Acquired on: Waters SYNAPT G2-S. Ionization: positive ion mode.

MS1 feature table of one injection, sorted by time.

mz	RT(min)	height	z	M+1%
256.0818	10.99	6.1e3	-	-
180.0873	10.99	4.4e3	-	-
202.0702	10.99	4.3e3	-	-
240.2326	10.99	3.6e3	-	-
297.1440	10.99	2.6e3	-	-
558.0615	10.99	1.6e3	-	-
130.0499	11.05	1.1e4	-	-
310.1758	11.05	7.0e3	-	-
629.8232	11.05	6.1e3	-	-
381.1024	11.05	5.2e3	-	-
721.3604	11.05	3.6e3	-	-
761.2206	11.05	3.0e3	-	-
203.0525	11.13	9.6e3	-	-
120.9663	11.19	1.2e4	-	-
331.1108	11.19	1.1e4	-	-
288.1055	11.19	7.0e3	-	-
282.1535	11.28	1.3e4	-	-
651.8035	11.28	4.2e3	2	78
178.0587	11.28	2.7e3	-	-
353.0924	11.34	1.1e4	-	-
200.0406	11.34	7.3e3	-	-
844.3605	11.34	2.4e3	-	-
774.8518	11.42	1.3e4	-	-
408.1460	11.42	7.3e3	-	-
340.1590	11.42	4.0e3	-	-
774.3393	11.42	3.0e3	-	-
191.0405	11.42	2.5e3	-	-
226.9043	11.49	8.7e3	-	-
306.0867	11.49	2.3e3	-	-
753.3584	11.55	4.4e3	-	-
354.1385	11.63	9.6e3	-	-
783.3744	11.69	6.3e3	-	-
253.0077	11.69	4.0e3	-	-
217.1047	11.69	1.6e3	-	-
314.9637	11.78	1.1e4	-	-
110.0713	11.78	5.4e3	-	-
833.2382	11.78	4.9e3	1	52
242.6413	11.78	4.7e3	-	-
686.1980	11.78	4.0e3	-	-
156.0766	11.78	3.2e3	-	-
208.1695	11.78	2.5e3	-	-
282.1119	11.84	9.0e3	-	-
330.0718	11.84	3.1e3	-	-
426.9902	11.92	1.1e4	-	-
246.0806	11.92	6.0e3	-	-
731.2203	11.92	5.7e3	-	-
102.0551	11.92	4.6e3	-	-
245.0572	11.92	4.0e3	-	-
225.0869	11.98	1.2e4	-	-
208.0601	11.98	1.0e4	-	-
291.1180	11.98	1.0e4	-	-
320.9741	11.98	9.9e3	-	-
134.0288	11.98	7.8e3	-	-
274.0917	11.98	7.5e3	-	-
109.0283	11.98	7.2e3	-	-
471.1808	11.98	6.3e3	-	-
216.0864	11.98	6.2e3	-	-
244.8960	11.98	5.8e3	-	-
168.0657	11.98	5.7e3	-	-
262.1287	11.98	5.4e3	-	-
309.1284	11.98	5.1e3	-	-
333.0855	11.98	4.6e3	-	-
453.1695	11.98	4.4e3	-	-
276.1437	11.98	4.0e3	-	-
817.4090	11.98	1.9e3	-	-
684.1991	12.05	1.0e4	1	66
449.0756	12.05	1.0e4	-	-
801.3909	12.05	7.2e3	-	-
317.1924	12.05	5.7e3	-	-
601.1372	12.05	4.5e3	-	-
741.3669	12.05	4.5e3	-	-
158.9509	12.05	4.1e3	-	-
297.1439	12.05	3.7e3	-	-
238.1183	12.05	2.6e3	-	-
804.3781	12.05	2.5e3	-	-
720.3344	12.05	2.4e3	-	-
797.3863	12.05	2.4e3	-	-
230.0961	12.05	2.1e3	-	-
186.1064	12.05	2.0e3	-	-
365.2021	12.13	8.9e3	-	-
240.2319	12.13	4.3e3	-	-
190.0974	12.13	3.1e3	-	-
773.3672	12.13	2.6e3	-	-
832.3894	12.13	1.8e3	-	-
828.4009	12.13	1.8e3	-	-
569.1884	12.19	6.3e3	-	-
832.2369	12.19	5.9e3	-	-
685.1695	12.19	5.3e3	-	-
808.3952	12.19	3.5e3	-	-
793.3881	12.19	2.8e3	-	-
797.3732	12.19	2.7e3	-	-
318.1289	12.19	2.3e3	-	-
410.0246	12.28	1.1e4	-	-
833.4025	12.28	8.6e3	-	-
840.4024	12.28	6.4e3	1	47
147.1129	12.28	6.0e3	-	-
845.4035	12.28	5.6e3	-	-
745.1966	12.28	5.1e3	-	-
687.1950	12.28	4.1e3	-	-
793.3712	12.28	3.9e3	-	-
791.3883	12.28	3.0e3	-	-
175.1187	12.28	2.7e3	-	-
831.4242	12.28	2.6e3	-	-
647.1225	12.34	8.3e3	-	-
584.1570	12.34	7.9e3	-	-
116.0705	12.34	5.2e3	-	-
642.2331	12.34	4.3e3	-	-
374.2136	12.34	4.0e3	-	-
467.1357	12.34	4.0e3	-	-
346.2077	12.34	3.2e3	-	-
814.4115	12.34	3.1e3	-	-
827.9288	12.34	2.5e3	-	-
849.2077	12.34	2.1e3	-	-
206.1515	12.42	6.5e3	-	-
129.1022	12.42	6.4e3	-	-
189.1595	12.42	2.7e3	-	-
845.4160	12.48	3.6e3	1	86
828.7677	12.48	3.5e3	-	-
386.2137	12.48	3.2e3	-	-
233.0396	12.55	7.4e3	-	-
815.1661	12.55	4.4e3	-	-
324.1280	12.63	1.2e4	-	-
303.1772	12.63	1.0e4	-	-
565.1351	12.63	5.7e3	-	-
225.1232	12.63	5.5e3	-	-
710.3632	12.63	4.3e3	-	-
210.0887	12.69	9.7e3	-	-
144.0656	12.69	6.8e3	-	-
112.1121	12.69	5.9e3	-	-
114.0549	12.69	3.7e3	-	-
244.1652	12.69	3.7e3	-	-
828.4251	12.78	8.3e3	-	-
601.3311	12.78	7.7e3	1	42
827.9164	12.78	5.0e3	2	113
839.4210	12.78	3.6e3	-	-
811.4100	12.78	3.2e3	-	-
827.4039	12.78	2.9e3	-	-
802.4080	12.78	2.7e3	-	-
758.2178	12.84	7.2e3	-	-
759.2205	12.84	5.7e3	-	-
760.2177	12.84	4.9e3	-	-
848.4319	12.84	4.6e3	-	-
849.4344	12.84	4.2e3	-	-
835.2308	12.84	3.8e3	-	-
799.4048	12.84	3.7e3	-	-
830.4234	12.84	2.9e3	-	-
385.7155	12.84	2.9e3	-	-
710.0731	12.84	2.9e3	-	-
849.6816	12.84	2.8e3	-	-
837.7459	12.84	2.3e3	-	-
830.4048	12.92	2.5e3	-	-
710.2160	12.99	3.6e3	-	-
843.4246	12.99	2.4e3	-	-
795.2841	13.05	9.7e3	-	-
771.2602	13.05	7.1e3	-	-
807.4017	13.13	3.4e3	-	-
848.4503	13.13	3.4e3	-	-
805.4099	13.13	2.7e3	-	-
828.0849	13.19	4.9e3	-	-
811.3933	13.19	2.3e3	-	-
263.1598	13.28	3.1e3	-	-
486.1793	13.34	8.6e3	-	-
809.4007	13.34	3.3e3	-	-
357.1213	13.42	4.3e3	-	-
822.4439	13.63	7.1e3	-	-
822.3401	13.63	6.9e3	-	-
841.2071	13.63	5.8e3	-	-
750.6477	13.63	4.8e3	-	-
810.9586	13.63	4.5e3	-	-
846.1535	13.63	4.3e3	-	-
822.3914	13.69	6.7e3	-	-
783.6186	13.69	4.5e3	-	-
794.3837	13.69	4.4e3	-	-
843.2452	13.69	4.3e3	-	-
816.8540	13.69	3.6e3	-	-
845.5034	13.69	3.6e3	-	-
842.1011	13.78	1.1e4	-	-
847.7048	13.78	1.1e4	-	-
807.3841	13.78	9.1e3	1	63
847.4088	13.78	8.0e3	-	-
802.1427	13.78	8.0e3	-	-
849.4581	13.78	7.4e3	-	-
803.8123	13.78	7.0e3	-	-
767.1342	13.78	6.6e3	-	-
807.6275	13.78	6.0e3	-	-
842.1393	13.78	5.7e3	-	-
810.7675	13.78	5.6e3	-	-
803.0993	13.78	4.8e3	-	-
809.6994	13.78	4.3e3	-	-
767.3680	13.78	4.2e3	-	-
807.0940	13.78	4.1e3	-	-
783.0594	13.78	3.6e3	-	-
847.5573	13.84	1.2e4	-	-
807.2919	13.84	1.1e4	-	-
807.1907	13.84	1.1e4	-	-
832.3985	13.84	1.0e4	2	79
806.1963	13.84	9.6e3	-	-
832.1507	13.84	8.0e3	2	142
755.9997	13.84	7.7e3	-	-
803.7562	13.84	7.7e3	-	-
